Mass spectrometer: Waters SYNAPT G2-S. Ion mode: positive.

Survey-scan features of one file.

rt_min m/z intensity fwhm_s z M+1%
3.37 140.069 2.0e3 44 - -
3.37 229.142 1.6e3 33 - -
3.37 114.972 6.0e2 25 - -
3.37 171.149 5.1e2 25 - -
3.37 309.937 4.9e2 25 - -
3.37 116.976 4.5e2 25 - -
3.43 235.169 2.1e3 17 - -
3.43 257.081 1.6e3 32 - -
3.43 447.196 1.5e3 17 - -
3.43 429.184 1.2e3 28 - -
3.43 209.939 8.7e2 33 - -
3.43 192.949 5.3e2 33 - -
3.43 159.957 4.9e2 28 - -
3.49 309.168 1.5e3 29 - -
3.57 319.116 9.2e2 54 - -
3.57 289.102 5.0e2 20 - -
3.63 183.117 2.2e3 20 - -
3.63 179.055 2.1e3 22 - -
3.63 471.219 1.9e3 29 - -
3.63 349.073 1.8e3 22 - -
3.63 833.274 1.7e3 37 - -
3.63 285.080 1.7e3 13 - -
3.63 141.070 1.6e3 22 - -
3.63 145.066 1.6e3 25 - -
3.63 173.079 1.4e3 33 - -
3.63 165.070 1.3e3 29 - -
3.63 399.165 1.3e3 29 - -
3.63 229.122 1.3e3 17 - -
3.63 333.101 1.2e3 32 - -
3.63 455.085 1.1e3 22 - -
3.63 214.987 9.0e2 57 - -
3.63 152.062 8.6e2 52 - -
3.63 110.976 7.8e2 65 - -
3.63 170.997 7.7e2 40 - -
3.63 167.975 7.3e2 57 - -
3.71 189.091 2.2e3 53 - -
3.71 418.119 2.2e3 20 - -
3.71 295.188 8.1e2 44 - -
3.71 465.136 4.2e2 37 - -
3.77 440.128 2.1e3 13 - -
3.77 355.172 2.1e3 17 - -
3.77 217.088 2.1e3 29 - -
3.77 481.130 2.0e3 25 - -
3.77 263.089 2.0e3 22 - -
3.77 277.053 1.9e3 25 - -
3.77 203.071 1.8e3 25 - -
3.77 152.987 1.7e3 29 - -
3.77 269.136 1.6e3 20 - -
3.77 335.148 1.5e3 49 - -
3.77 157.102 1.4e3 32 - -
3.77 189.023 1.3e3 22 - -
3.77 349.095 1.3e3 25 - -
3.77 217.032 1.1e3 32 - -
3.77 196.975 1.0e3 32 - -
3.77 401.090 9.7e2 29 - -
3.77 318.055 9.4e2 20 - -
3.77 277.105 8.5e2 25 - -
3.77 271.151 8.4e2 33 - -
3.77 303.104 6.0e2 29 - -
3.77 191.143 4.6e2 57 - -
3.85 141.019 2.3e3 45 - -
3.85 159.029 1.7e3 25 - -
3.85 342.055 7.9e2 32 - -
3.91 473.073 6.9e2 29 - -
3.96 495.184 2.0e3 24 - -
3.96 423.125 1.7e3 40 - -
3.96 231.102 1.6e3 29 - -
3.96 330.055 9.8e2 29 - -
4.04 409.147 2.1e3 20 - -
4.04 145.042 2.0e3 25 - -
4.04 402.039 1.9e3 25 - -
4.04 201.091 1.6e3 20 - -
4.04 439.098 1.5e3 12 - -
4.04 257.049 1.3e3 17 - -
4.04 185.036 1.3e3 25 - -
4.04 287.087 1.3e3 49 - -
4.04 479.090 1.2e3 40 - -
4.04 471.060 1.2e3 25 - -
4.04 419.132 8.5e2 29 - -
4.04 182.058 7.5e2 109 - -
4.04 526.089 6.9e2 29 - -
4.04 468.066 6.1e2 29 - -
4.10 232.997 1.2e3 45 - -
4.18 155.086 2.2e3 17 - -
4.18 143.086 2.1e3 17 - -
4.18 229.123 1.8e3 20 - -
4.18 245.026 1.8e3 25 - -
4.18 223.133 1.7e3 42 - -
4.18 202.068 1.7e3 33 - -
4.18 147.039 1.7e3 29 - -
4.18 202.044 1.4e3 25 - -
4.18 437.099 1.2e3 22 - -
4.18 153.069 1.2e3 42 - -
4.18 246.034 1.1e3 29 - -
4.18 171.081 1.1e3 57 - -
4.18 171.118 5.9e2 37 - -
4.18 189.128 5.7e2 45 - -
4.18 151.113 4.9e2 37 - -
4.24 149.133 1.8e3 15 - -
4.24 205.087 1.6e3 24 - -
4.24 132.081 1.5e3 29 - -
4.24 293.104 1.2e3 20 - -
4.24 404.055 7.9e2 29 - -
4.32 137.061 6.7e2 29 - -
4.32 339.177 3.8e2 25 - -
4.38 231.137 2.0e3 25 - -
4.38 415.144 1.8e3 24 - -
4.38 219.138 1.7e3 20 - -
4.38 147.117 1.2e3 33 - -
4.38 203.070 7.8e2 25 - -
4.38 217.123 7.4e2 37 - -
4.38 173.133 7.1e2 28 - -
4.38 235.097 6.5e2 37 - -
4.38 467.187 6.0e2 23 - -
4.38 161.133 3.3e2 71 - -
4.44 307.151 1.1e3 28 - -
4.44 131.951 4.4e2 70 - -
4.44 216.941 3.7e2 56 - -
4.52 235.132 1.8e3 20 - -
4.52 126.972 9.3e2 110 - -
4.52 166.959 5.2e2 80 - -
4.52 138.055 4.4e2 28 - -
4.52 222.960 3.2e2 68 - -
4.52 168.044 3.2e2 28 - -
4.52 111.969 3.2e2 69 - -
4.52 188.938 3.1e2 76 - -
4.52 197.917 2.8e2 32 - -
4.58 147.081 1.2e3 20 - -
4.58 409.181 1.1e3 48 - -
4.58 317.071 8.2e2 32 - -
4.66 165.091 1.4e3 36 - -
4.66 136.932 1.3e3 85 - -
4.66 177.055 9.0e2 45 - -
4.66 102.014 9.0e2 182 - -
4.66 161.097 6.0e2 32 - -
4.66 179.991 5.9e2 98 - -
4.71 385.146 1.2e3 20 - -
4.71 307.116 1.1e3 25 - -
4.71 220.112 5.2e2 33 - -
4.71 247.891 4.4e2 49 - -
4.79 443.129 2.3e3 12 - -
4.79 219.060 1.8e3 23 - -
4.79 203.107 1.7e3 20 - -
4.79 117.071 1.7e3 20 - -
4.79 261.080 1.5e3 20 - -
4.79 218.929 1.1e3 125 - -
4.79 349.095 9.3e2 40 - -
4.79 214.918 9.0e2 76 - -
4.79 286.921 6.5e2 89 - -
4.79 137.061 5.1e2 28 - -
4.79 161.059 3.0e2 28 - -
4.79 266.915 2.9e2 48 - -
4.85 193.050 1.9e3 33 - -
4.85 250.900 1.3e3 110 1 24
4.85 125.097 1.1e3 20 - -
4.85 269.910 8.6e2 69 - -
4.85 271.206 6.0e2 20 - -
4.91 219.102 2.0e3 20 - -
4.91 209.116 1.9e3 20 - -
4.91 289.103 1.1e3 15 - -
4.91 142.967 9.3e2 96 - -
4.91 131.050 4.7e2 45 - -
4.91 223.064 4.4e2 25 - -
4.91 235.169 4.1e2 23 - -
4.91 263.091 3.3e2 20 - -
4.99 191.941 1.7e3 125 - -
4.99 167.918 1.4e3 179 - -
4.99 209.940 1.2e3 16 - -
4.99 144.993 1.0e3 105 - -
4.99 217.160 7.6e2 36 - -
4.99 245.078 7.4e2 61 - -
4.99 285.075 4.9e2 28 - -
4.99 156.891 4.3e2 71 - -
4.99 287.917 4.1e2 43 - -
4.99 207.066 4.1e2 28 - -
4.99 453.174 3.9e2 41 - -
4.99 177.958 3.8e2 60 - -
4.99 399.166 2.5e2 16 - -
5.05 407.131 1.3e3 32 - -
5.05 239.059 1.3e3 48 - -
5.05 117.935 7.7e2 158 - -
5.05 181.933 7.5e2 113 - -
5.05 114.972 6.1e2 105 - -
5.05 199.181 4.4e2 35 - -
5.05 435.199 3.8e2 61 - -
5.05 279.865 3.7e2 71 - -
5.05 179.918 3.2e2 60 - -
5.12 138.964 6.7e2 98 - -
5.12 239.956 3.5e2 51 - -
5.12 177.092 3.3e2 28 - -
5.12 193.131 2.6e2 20 - -
5.18 175.076 2.3e3 25 - -
5.18 303.091 2.2e3 20 - -
5.18 203.107 1.9e3 16 - -
5.18 287.126 1.5e3 16 - -
5.18 297.168 1.5e3 28 - -
5.18 425.141 1.2e3 20 - -
5.18 125.987 1.1e3 200 - -
5.18 151.923 1.0e3 150 - -
5.18 321.064 8.8e2 28 - -
